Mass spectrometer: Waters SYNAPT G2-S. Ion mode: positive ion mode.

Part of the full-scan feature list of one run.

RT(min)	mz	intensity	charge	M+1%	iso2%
31.43	227.201	8.2e2	-	-	-
31.43	531.512	8.2e2	-	-	-
31.43	240.268	7.9e2	-	-	-
31.43	466.508	7.7e2	-	-	-
31.46	493.528	9.4e2	1	43	-
31.46	816.711	9.2e2	-	-	-
31.50	687.198	7.8e2	1	49	-
31.50	549.560	6.4e2	-	-	-
31.51	787.674	7.6e2	-	-	-
31.51	604.593	6.6e2	-	-	-
31.52	712.523	8.4e2	-	-	-
31.52	693.584	6.2e2	-	-	-
31.55	613.185	6.5e2	-	-	-
31.55	277.216	1.3e3	-	-	-
31.55	814.685	7.0e2	-	-	-
31.55	255.231	6.7e2	-	-	-
31.55	401.239	6.4e2	-	-	-
31.56	493.528	7.7e2	-	-	-
31.56	713.507	6.1e2	-	-	-
31.57	383.323	9.6e2	-	-	-
31.57	687.193	7.3e2	-	-	-
31.57	686.557	6.3e2	-	-	-
31.57	772.271	6.1e2	-	-	-
31.57	371.064	9.1e2	-	-	-
31.57	455.316	6.9e2	-	-	-
31.58	338.340	7.7e2	-	-	-
31.58	237.078	7.4e2	-	-	-
31.58	673.553	1.2e3	-	-	-
31.58	241.235	1.0e3	-	-	-
31.58	613.190	6.1e2	-	-	-
31.62	663.449	9.6e2	-	-	-
31.62	685.547	7.9e2	-	-	-
31.62	696.537	7.2e2	1	32	-
31.62	814.676	6.7e2	-	-	-
31.63	687.559	8.8e2	-	-	-
31.65	481.815	7.2e2	-	-	-
31.65	494.535	6.3e2	-	-	-
31.67	515.474	7.4e2	-	-	-
31.67	692.587	1.2e3	-	-	-
31.67	457.269	9.5e2	-	-	-
31.67	802.680	9.2e2	-	-	-
31.71	237.080	8.2e2	-	-	-
31.73	673.545	6.3e2	-	-	-
31.73	787.670	9.1e2	-	-	-
31.73	466.505	8.1e2	-	-	-
31.73	661.532	6.1e2	-	-	-
31.74	480.488	7.8e2	1	37	-
31.74	451.489	1.1e3	-	-	-
31.74	682.600	9.1e2	-	-	-
31.74	507.546	8.6e2	-	-	-
31.74	343.292	8.4e2	-	-	-
31.75	97.969	7.9e2	-	-	-
31.75	613.174	6.8e2	-	-	-
31.75	240.269	6.6e2	-	-	-
31.75	701.522	6.2e2	-	-	-
31.75	361.365	9.7e2	-	-	-
31.75	501.462	8.2e2	-	-	-
31.75	394.346	7.2e2	-	-	-
31.77	687.551	1.0e3	-	-	-
31.77	656.586	9.1e2	-	-	-
31.77	494.497	7.7e2	-	-	-
31.79	370.350	7.0e2	-	-	-
31.79	493.535	1.0e3	-	-	-
31.80	685.551	8.6e2	-	-	-
31.80	816.689	8.4e2	-	-	-
31.80	663.452	6.2e2	-	-	-
31.80	695.545	6.0e2	-	-	-
31.82	686.208	1.1e3	-	-	-
31.82	813.689	8.6e2	-	-	-
31.82	367.332	7.0e2	-	-	-
31.82	527.483	6.1e2	-	-	-
31.82	533.530	5.9e2	-	-	-
31.82	171.139	7.4e2	-	-	-
31.86	527.477	7.6e2	-	-	-
31.86	644.456	6.3e2	-	-	-
31.86	712.522	7.5e2	-	-	-
31.86	338.339	6.9e2	-	-	-
31.87	711.608	7.5e2	1	37	-
31.87	442.301	6.1e2	-	-	-
31.90	494.504	6.2e2	-	-	-
31.90	458.470	8.8e2	-	-	-
31.90	801.669	8.6e2	-	-	-
31.90	682.596	8.2e2	-	-	-
31.90	297.046	8.0e2	-	-	-
31.91	451.485	1.1e3	-	-	-
31.91	343.296	9.0e2	-	-	-
31.91	173.080	6.0e2	-	-	-
31.92	710.599	1.2e3	-	-	-
31.92	613.181	1.1e3	-	-	-
31.92	413.265	1.0e3	-	-	-
31.92	269.101	6.4e2	-	-	-
31.92	305.306	6.3e2	-	-	-
31.92	773.266	6.2e2	1	61	-
31.95	515.478	7.1e2	-	-	-
31.95	772.266	6.6e2	-	-	-
31.97	486.504	5.9e2	-	-	-
31.97	531.512	9.4e2	-	-	-
31.97	494.498	6.9e2	-	-	-
31.97	802.671	6.1e2	-	-	-
31.98	741.591	6.6e2	-	-	-
